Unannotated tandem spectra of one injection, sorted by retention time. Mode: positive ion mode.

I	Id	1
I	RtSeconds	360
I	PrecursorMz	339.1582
#mass;Rel. Int.
83.0861;96
97.0958;94
120.0752;59
125.0989;60
136.0605;81
142.9376;159
155.1468;105
184.1177;60
186.2328;59
191.1756;55
199.1771;84
242.1837;60
281.8936;63
282.2479;78
294.2252;97
296.2968;69
296.7704;83
297.0928;89
319.1004;50
337.0961;66
337.2326;53
339.1576;999
//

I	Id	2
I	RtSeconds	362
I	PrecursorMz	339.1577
#mass;Rel. Int.
97.0291;76
142.9382;478
155.1448;114
167.1089;87
186.8633;97
191.1891;99
212.1244;74
220.2703;73
228.1732;62
244.1666;93
244.2133;73
267.1681;92
277.2149;73
279.0005;81
283.1310;95
296.2973;126
299.1474;81
303.0081;64
331.2295;78
337.1081;67
337.2401;67
339.1571;999
//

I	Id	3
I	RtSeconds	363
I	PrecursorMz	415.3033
#mass;Rel. Int.
93.0729;52
136.9205;66
141.1279;47
154.9328;83
173.1020;53
180.1130;47
224.1714;49
271.1949;60
295.2646;49
296.2834;49
333.1418;93
334.1434;50
351.1463;67
353.1384;47
369.1634;133
372.1661;71
374.1768;63
392.1827;49
412.7618;51
413.2468;77
413.3483;71
415.3039;999
//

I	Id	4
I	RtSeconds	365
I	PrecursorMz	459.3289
#mass;Rel. Int.
136.9221;35
140.8563;36
160.0636;40
164.0997;39
201.1020;61
262.1177;35
262.1918;36
334.1357;35
340.2219;38
351.1426;42
352.1971;35
353.1484;61
363.7604;41
369.1761;63
371.1683;89
388.1710;39
396.3234;39
456.7718;70
457.2731;175
457.4830;37
457.7597;39
459.3315;999
//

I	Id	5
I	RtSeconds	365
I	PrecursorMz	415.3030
#mass;Rel. Int.
85.0624;40
108.0841;46
136.9201;114
137.0582;43
141.0950;41
154.9337;82
159.1384;39
166.1277;43
220.1495;39
247.1207;47
295.2651;60
334.1445;44
351.1335;76
368.3373;40
369.1609;155
370.1602;46
372.1719;45
373.1590;42
374.1851;47
387.1770;57
412.7544;41
415.3035;999
//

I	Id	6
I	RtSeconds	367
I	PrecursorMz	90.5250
#mass;Rel. Int.
79.0159;674
80.5353;195
88.0022;301
88.0221;999
88.5238;556
90.5286;296
//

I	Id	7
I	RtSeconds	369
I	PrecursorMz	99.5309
#mass;Rel. Int.
79.0173;666
88.0077;637
97.0291;999
97.9901;568
//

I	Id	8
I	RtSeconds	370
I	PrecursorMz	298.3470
#mass;Rel. Int.
76.0401;59
109.0982;75
109.1252;52
158.1882;45
163.1730;50
165.1262;49
180.1453;45
180.1773;45
186.2268;45
193.1563;48
207.9735;46
235.1653;55
240.1962;56
257.1408;59
257.2429;46
258.1694;35
259.1457;53
269.1725;73
275.0923;49
281.2402;36
282.2804;118
298.3475;999
//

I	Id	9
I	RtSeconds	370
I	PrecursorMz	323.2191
#mass;Rel. Int.
95.0806;266
115.0838;225
135.1159;250
147.0403;197
152.1470;213
167.0858;258
181.0519;147
183.1979;78
197.1570;237
213.1833;37
225.2546;213
245.2221;168
251.1098;201
278.2432;209
281.1488;205
281.2490;225
283.1345;94
300.1190;111
305.2051;250
321.2351;242
321.2596;291
323.2158;999
//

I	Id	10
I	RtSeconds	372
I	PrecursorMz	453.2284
#mass;Rel. Int.
145.9490;107
149.1205;116
153.1427;117
175.1636;126
232.1373;122
241.1964;122
257.1118;102
288.0209;114
339.7958;112
343.0613;104
351.1482;254
369.1526;171
371.1661;248
384.1827;100
399.1847;128
402.7633;110
413.2552;102
436.1263;110
444.6839;112
451.0013;140
451.2592;191
453.2282;999
//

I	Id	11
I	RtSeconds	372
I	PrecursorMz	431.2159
#mass;Rel. Int.
95.0863;183
105.0373;186
135.0963;283
163.0763;203
188.1085;196
193.0925;203
193.1561;193
227.1990;260
265.1646;213
282.6924;190
296.1703;196
298.2667;180
347.2726;213
361.2230;203
389.2627;190
391.7404;200
395.2500;186
411.2833;183
429.2131;183
429.2468;190
429.3166;310
431.2148;999
//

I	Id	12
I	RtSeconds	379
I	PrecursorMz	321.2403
#mass;Rel. Int.
95.0864;87
105.0680;74
126.0869;85
139.1396;74
151.1446;72
153.1650;55
158.0481;52
165.0443;25
176.1819;47
231.1380;45
245.2376;58
255.1024;72
263.2369;28
279.2267;50
282.2578;69
285.1742;57
287.2752;50
289.1436;44
303.2338;64
304.1560;81
319.2235;179
321.2376;999
//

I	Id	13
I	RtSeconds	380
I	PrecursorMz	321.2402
#mass;Rel. Int.
79.0527;131
83.0806;103
102.0885;129
115.0560;107
139.0786;107
176.0577;90
217.1270;80
221.2224;220
223.1210;78
255.8976;78
263.2366;90
264.2419;111
279.2299;90
281.2488;107
301.2232;94
302.2153;105
303.2219;203
304.2357;107
305.2467;98
306.1340;92
319.2139;96
321.2382;999
//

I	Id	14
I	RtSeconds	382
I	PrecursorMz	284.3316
#mass;Rel. Int.
76.0766;26
84.0868;34
99.1124;32
109.0982;24
123.1168;23
132.9996;24
137.1328;25
161.0926;28
165.1288;21
185.1615;34
220.2085;21
229.2013;21
236.9716;20
237.2352;26
241.2245;29
242.2766;21
243.7813;24
247.2051;23
262.1564;22
265.2183;21
268.2621;22
284.3321;999
//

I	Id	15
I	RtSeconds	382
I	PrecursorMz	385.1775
#mass;Rel. Int.
96.0768;42
102.0524;44
139.0458;42
147.0765;42
157.0988;45
187.0348;37
192.1895;46
228.1102;42
229.0069;38
308.2585;37
310.3351;36
319.1857;67
324.3191;36
326.3185;37
338.3408;74
339.3507;79
340.2659;46
345.1734;47
348.2937;36
360.2303;71
383.2313;73
385.1810;999
//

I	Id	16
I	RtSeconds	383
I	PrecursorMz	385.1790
#mass;Rel. Int.
85.1028;46
91.0547;53
135.1266;52
163.1478;53
171.0217;50
200.1389;53
205.1249;61
285.1543;60
311.3097;50
325.2016;45
329.1469;60
330.2672;42
337.2186;47
338.3299;54
338.3541;42
345.2142;57
360.2303;81
362.2491;51
368.3107;48
373.1350;57
383.2502;52
385.1809;999
//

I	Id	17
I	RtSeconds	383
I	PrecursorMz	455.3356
#mass;Rel. Int.
95.0845;31
133.0842;61
137.1445;30
144.0823;29
166.0917;31
173.0945;32
195.1231;32
221.1399;29
231.1140;32
271.2665;62
298.1745;33
329.2155;30
334.2467;31
377.3264;215
378.3281;50
385.1787;127
419.2736;34
452.9484;30
453.2931;236
453.7366;30
453.7991;96
455.3368;999
//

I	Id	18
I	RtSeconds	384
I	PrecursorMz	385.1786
#mass;Rel. Int.
97.0271;54
115.0773;60
120.9686;58
129.0698;57
165.0954;60
185.0503;59
218.0752;58
219.2141;57
245.1440;62
283.2556;56
284.2673;62
291.1842;73
299.1818;82
338.3331;78
342.2361;93
348.2859;57
360.2209;59
361.1835;62
363.2819;59
370.0997;81
383.1790;89
385.1778;999
//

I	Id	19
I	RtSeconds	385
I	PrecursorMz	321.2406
#mass;Rel. Int.
98.9875;126
109.0992;119
110.1044;115
198.2006;135
205.1559;97
245.2281;113
258.1533;80
260.1621;66
261.0520;99
281.2473;64
295.1165;130
301.2189;128
301.3094;27
302.2133;223
303.2285;141
318.2048;57
319.2246;144
319.3596;51
321.2400;999
//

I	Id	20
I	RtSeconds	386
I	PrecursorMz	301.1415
#mass;Rel. Int.
76.0383;129
95.0902;169
117.0693;166
123.1144;149
190.0927;172
203.0831;169
205.0504;140
214.0849;146
227.2001;100
237.2196;109
240.2392;109
244.9072;120
253.1985;198
261.1420;160
264.2321;132
276.9365;94
285.2378;112
297.1439;198
301.1391;999
//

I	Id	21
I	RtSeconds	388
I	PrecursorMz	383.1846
#mass;Rel. Int.
139.0715;84
142.9375;87
151.0296;96
167.1552;93
168.1551;84
189.0488;105
197.0648;101
295.1884;87
299.1681;79
319.2566;90
324.3267;419
325.3627;92
329.1754;95
338.3416;247
341.2134;136
343.2084;81
348.3084;82
359.2263;183
360.2280;86
375.2079;99
376.1584;86
383.1838;999
//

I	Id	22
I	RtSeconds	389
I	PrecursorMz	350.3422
#mass;Rel. Int.
80.9538;58
95.0864;48
99.0787;46
105.0659;54
115.0926;61
123.1167;61
142.9401;46
153.1009;60
153.1378;50
154.1246;55
159.1107;56
161.1329;50
164.1481;60
205.1902;47
220.8172;49
249.2148;52
289.1673;47
294.8534;45
304.1872;52
321.3163;122
333.2993;57
350.3426;999
//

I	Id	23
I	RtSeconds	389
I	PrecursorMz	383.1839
#mass;Rel. Int.
95.0476;68
107.0689;86
111.1155;71
142.1346;69
142.9384;196
181.0332;74
181.1912;69
205.1931;67
213.1717;86
222.2419;64
241.0977;68
323.2231;81
324.3220;190
326.2428;77
327.2717;69
341.2187;136
341.3607;65
343.1832;97
359.2285;103
367.1386;88
381.2591;94
383.1845;999
//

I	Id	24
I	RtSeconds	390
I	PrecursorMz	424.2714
#mass;Rel. Int.
89.0583;26
102.0765;34
133.0845;31
155.1019;29
171.1022;27
175.1400;25
194.1561;30
320.1890;25
322.3132;41
324.3253;134
329.1870;25
362.1830;28
363.2480;24
376.3323;25
383.1812;159
385.1811;68
401.2036;25
412.7663;27
415.2729;26
418.2265;28
421.7684;45
424.2721;999
//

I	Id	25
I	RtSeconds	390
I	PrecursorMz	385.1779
#mass;Rel. Int.
100.0836;101
121.1001;101
124.0770;114
142.9349;99
183.1171;138
199.0422;120
221.1456;92
245.0694;97
283.2584;170
295.2329;92
297.2751;103
304.2949;103
324.3200;295
325.3297;162
338.3496;103
341.2457;97
342.2253;116
344.2163;95
383.1836;807
383.3067;148
383.3761;153
385.1790;999
//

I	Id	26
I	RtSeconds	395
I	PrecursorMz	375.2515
#mass;Rel. Int.
151.1446;59
155.1045;72
161.1354;122
166.1020;72
171.1100;72
207.1477;61
217.0890;57
227.0863;72
231.0514;51
284.2742;52
287.2010;59
326.3344;81
336.1957;54
344.2569;48
345.1880;53
346.7057;52
356.2985;55
357.2007;52
368.1804;59
368.2224;50
373.2476;69
375.2522;999
//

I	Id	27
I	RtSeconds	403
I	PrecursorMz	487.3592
#mass;Rel. Int.
80.0537;25
102.0703;31
165.0927;22
186.1184;22
192.1037;28
255.1307;27
255.2229;22
265.1580;27
295.1778;25
320.1886;22
393.1241;23
395.7327;24
409.2314;40
413.2470;23
421.1942;23
427.2095;41
431.2439;25
441.2239;27
453.2835;36
485.2684;33
485.3473;42
487.3583;999
//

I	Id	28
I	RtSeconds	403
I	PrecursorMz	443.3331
#mass;Rel. Int.
85.1008;31
127.1527;28
149.0232;32
177.1181;36
207.1388;31
210.1227;36
229.0757;31
264.1544;31
273.1967;37
297.1403;38
308.2930;52
326.3000;30
341.1691;34
369.2232;29
397.1909;33
426.3070;30
428.0881;30
429.0480;32
441.2317;39
441.3157;52
441.3264;30
443.3325;999
//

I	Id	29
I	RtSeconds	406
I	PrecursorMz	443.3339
#mass;Rel. Int.
133.0777;39
166.1302;44
223.1300;34
298.1502;36
309.1362;31
318.2618;40
337.2001;39
345.1845;32
385.7764;38
397.0329;32
409.2626;38
409.7676;30
410.2592;37
411.4170;30
415.1878;34
421.2112;32
431.7696;41
440.2219;41
441.2614;31
441.3228;48
441.4169;36
443.3332;999
//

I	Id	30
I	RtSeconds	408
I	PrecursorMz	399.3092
#mass;Rel. Int.
95.0863;34
121.0255;38
181.2339;31
216.9452;38
228.0619;41
242.0905;51
277.2148;38
281.2421;46
296.2891;37
311.1125;35
311.3055;44
313.1695;44
313.2153;34
329.2005;46
344.1681;40
356.2194;40
356.2607;40
357.1929;33
374.2481;52
397.1981;34
397.3419;33
399.3084;999
//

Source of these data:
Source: Homo sapiens
Acquired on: maXis
Run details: time: 4 months after first collection (Time2); material: phone surface swab; extract: ethanol-water (1:1); method: maXis Impact, ESI positive
Dataset: Trace detection 10 volunteers 4 months later Time2
